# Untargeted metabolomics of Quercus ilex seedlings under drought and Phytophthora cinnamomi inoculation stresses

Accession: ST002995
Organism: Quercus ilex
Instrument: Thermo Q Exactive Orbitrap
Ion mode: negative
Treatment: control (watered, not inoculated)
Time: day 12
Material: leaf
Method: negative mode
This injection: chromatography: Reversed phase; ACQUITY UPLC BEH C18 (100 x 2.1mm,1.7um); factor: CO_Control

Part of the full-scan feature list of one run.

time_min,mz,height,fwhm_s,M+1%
0.51,189.780,1.4e6,3,-
0.51,109.029,1.3e6,3,-
0.51,193.815,1.3e6,4,-
0.51,192.346,1.2e6,3,-
0.51,220.054,1.1e6,14,-
0.51,331.067,1.1e6,4,-
0.51,375.110,1.1e6,2,-
0.52,203.020,5.8e6,3,-
0.52,321.063,5.6e6,2,-
0.52,355.031,3.7e6,2,-
0.52,395.086,3.6e6,3,-
0.52,783.068,3.4e6,3,31
0.52,170.993,2.4e6,4,-
0.52,451.075,1.7e6,3,-
0.52,154.999,1.6e6,2,-
0.52,320.067,1.6e6,2,-
0.52,865.197,1.5e6,2,-
0.52,72.993,1.4e6,8,-
0.52,192.313,1.4e6,3,-
0.52,343.067,1.1e6,2,-
0.52,145.014,1.1e6,5,-
0.52,303.084,1.0e6,2,-
0.52,435.045,9.9e5,3,-
0.52,285.842,9.8e5,2,-
0.52,287.839,8.7e5,2,-
0.52,291.037,4.8e6,6,-
0.52,579.029,2.1e6,3,-
0.52,116.007,2.1e6,5,-
0.52,200.936,1.1e6,4,-
0.52,411.081,9.4e5,4,-
0.52,452.997,8.6e5,2,-
0.53,305.065,3.3e6,2,-
0.53,117.019,2.5e6,6,-
0.53,307.034,2.0e6,3,-
0.53,441.034,1.2e6,2,-
0.53,497.130,1.1e6,4,-
0.53,467.117,8.9e5,2,-
0.53,321.013,3.8e6,3,-
0.53,303.002,3.8e6,4,-
0.53,304.982,2.6e6,3,-
0.53,360.024,2.2e6,3,-
0.53,403.033,1.9e6,4,-
0.53,98.964,1.8e6,5,-
0.53,645.188,1.8e6,2,-
0.53,318.998,1.4e6,4,-
0.53,429.033,1.3e6,3,-
0.53,204.051,1.0e6,3,-
0.54,111.009,7.5e6,3,-
0.54,419.049,3.8e6,3,16
0.54,436.031,3.1e6,3,-
0.54,335.029,2.2e6,3,-
0.54,291.982,1.9e6,4,-
0.54,97.959,1.9e6,4,-
0.54,219.015,1.6e6,7,-
0.54,188.056,1.4e6,3,-
0.54,435.125,1.0e6,2,-
0.54,448.031,6.7e6,3,28
0.54,647.203,5.0e6,2,30
0.54,100.933,4.0e6,8,-
0.54,136.891,3.8e6,3,-
0.54,443.140,1.6e6,3,-
0.54,135.895,1.1e6,4,-
0.55,219.051,8.3e6,25,-
0.55,87.009,6.1e6,3,-
0.55,405.101,4.5e6,4,19
0.55,228.981,2.2e6,4,-
0.55,745.173,1.5e6,2,-
0.55,139.004,1.4e6,10,-
0.55,112.981,1.4e6,1,-
0.55,194.937,4.8e6,4,-
0.55,311.005,4.8e6,3,-
0.55,217.035,3.7e6,5,-
0.55,88.988,2.9e6,7,-
0.55,123.009,2.0e6,17,-
0.55,238.993,9.2e5,3,-
0.56,91.004,4.7e6,4,-
0.56,78.959,4.4e6,3,-
0.56,194.927,3.1e6,3,-
0.56,387.010,8.9e5,3,-
0.56,288.987,6.0e6,4,-
0.56,224.926,1.9e6,3,-
0.56,209.057,1.6e6,8,-
0.56,281.051,1.5e6,7,-
0.56,333.963,1.1e6,5,-
0.56,166.975,1.0e6,4,-
0.56,209.058,9.1e5,3,-
0.56,230.982,9.1e5,6,-
0.57,196.895,5.9e6,4,-
0.57,216.909,1.8e6,3,-
0.57,216.918,1.2e6,3,-
0.57,230.991,4.8e6,7,-
0.57,347.059,4.8e6,3,16
0.57,435.994,2.1e6,3,26
0.57,405.065,1.4e6,3,-
0.57,314.896,9.5e5,4,-
0.58,389.989,3.2e6,4,19
0.58,310.969,1.7e6,4,-
0.58,311.015,1.7e6,4,-
0.58,377.989,1.6e6,6,16
0.58,447.995,1.4e6,3,-
0.58,259.043,2.1e6,4,-
0.59,252.963,1.9e6,6,-
0.59,439.087,1.6e6,8,-
0.59,475.130,9.5e5,8,28
0.59,78.959,5.5e6,6,-
0.59,131.035,3.4e6,6,-
0.59,98.956,2.1e6,2,-
0.61,291.053,4.3e6,5,9
0.61,347.023,2.0e6,6,-
0.61,333.027,1.9e6,6,-
0.61,247.022,1.5e6,6,-
0.61,276.025,1.3e6,5,-
0.62,290.056,1.1e6,5,-
0.63,210.962,4.2e6,10,-
0.63,232.939,4.0e6,7,-
0.63,307.043,1.5e6,7,-
0.63,319.947,1.2e6,4,-
0.63,274.025,4.0e6,5,-
0.63,289.017,3.9e6,4,11
0.63,133.009,2.4e6,6,-
0.63,201.001,1.3e6,4,-
0.63,231.931,1.3e6,5,-
0.63,283.902,9.9e5,4,-
0.63,377.952,9.3e5,6,-
0.63,350.950,8.7e5,5,-
0.64,331.947,6.4e6,4,15
0.64,252.973,3.3e6,6,-
0.64,351.074,2.5e6,5,12
0.64,389.953,1.6e6,5,24
0.65,321.082,6.4e6,6,14
0.65,133.010,2.1e6,3,-
0.65,419.061,1.8e6,7,18
0.65,175.061,3.3e6,12,-
0.65,303.072,9.4e5,3,-
0.66,271.022,8.8e5,5,-
0.66,173.045,5.8e6,6,7
0.67,549.167,1.0e6,3,24
0.68,100.933,2.8e6,2,-
0.69,111.009,4.2e6,5,-
0.69,112.982,2.6e6,4,-
0.69,281.088,4.7e6,4,13
0.70,134.047,2.2e6,4,-
0.71,96.960,8.2e6,7,-
0.71,643.172,9.4e5,5,26
0.71,373.135,9.2e5,6,-
0.72,78.959,5.7e6,3,-
0.72,327.129,9.4e5,6,-
0.73,89.024,8.3e6,11,-
0.73,100.933,3.2e6,3,-
0.74,314.905,9.8e5,13,-
0.75,295.067,1.1e6,6,14
0.76,113.989,5.8e6,3,-
0.78,261.038,8.7e5,16,-
0.80,297.119,8.7e6,4,13
0.80,395.096,5.8e6,5,13
0.80,333.095,1.1e6,4,-
0.80,411.112,1.1e6,5,23
0.81,164.900,8.8e5,8,-
0.82,100.934,4.6e6,5,-
0.82,133.014,4.6e6,10,-
0.82,304.078,2.6e6,3,10
0.82,605.193,5.5e6,2,24
0.82,144.923,1.8e6,31,-
0.82,355.030,1.4e6,4,17
0.82,703.170,9.3e5,2,19
0.83,162.903,1.4e6,8,-
0.83,147.030,4.9e6,13,-
0.84,313.114,8.6e6,4,14
0.84,365.085,1.7e6,5,11
0.85,267.108,1.4e6,4,11
0.85,112.981,2.1e6,7,-
0.86,184.955,2.0e6,5,-
0.86,113.024,1.7e6,21,-
0.86,673.089,1.7e6,4,35
0.86,767.146,8.9e5,3,44
0.86,217.016,8.7e5,6,-
0.86,144.970,8.6e5,5,-
0.86,91.004,6.5e6,19,-
0.86,203.019,1.0e6,3,-
0.86,365.108,8.6e5,2,-
0.87,405.028,4.6e6,3,14
0.87,172.061,4.1e6,5,10
0.87,435.958,2.7e6,3,15
0.87,290.945,2.4e6,5,17
0.87,259.007,2.1e6,5,8
0.87,213.001,1.5e6,5,-
0.87,447.958,1.2e6,3,25
0.87,408.955,9.8e5,4,-
0.87,393.084,8.9e5,3,-
0.87,113.989,7.6e6,25,-
0.87,289.937,7.2e6,5,-
0.87,310.978,3.8e6,5,8
0.87,96.960,3.6e6,1,-
0.87,87.008,3.2e6,3,-
0.87,112.982,2.3e6,3,-
0.87,341.908,2.2e6,7,-
0.87,361.058,1.5e6,4,15
0.87,294.993,9.1e5,7,-
0.88,130.051,1.2e6,11,-
0.89,84.943,3.4e6,5,-
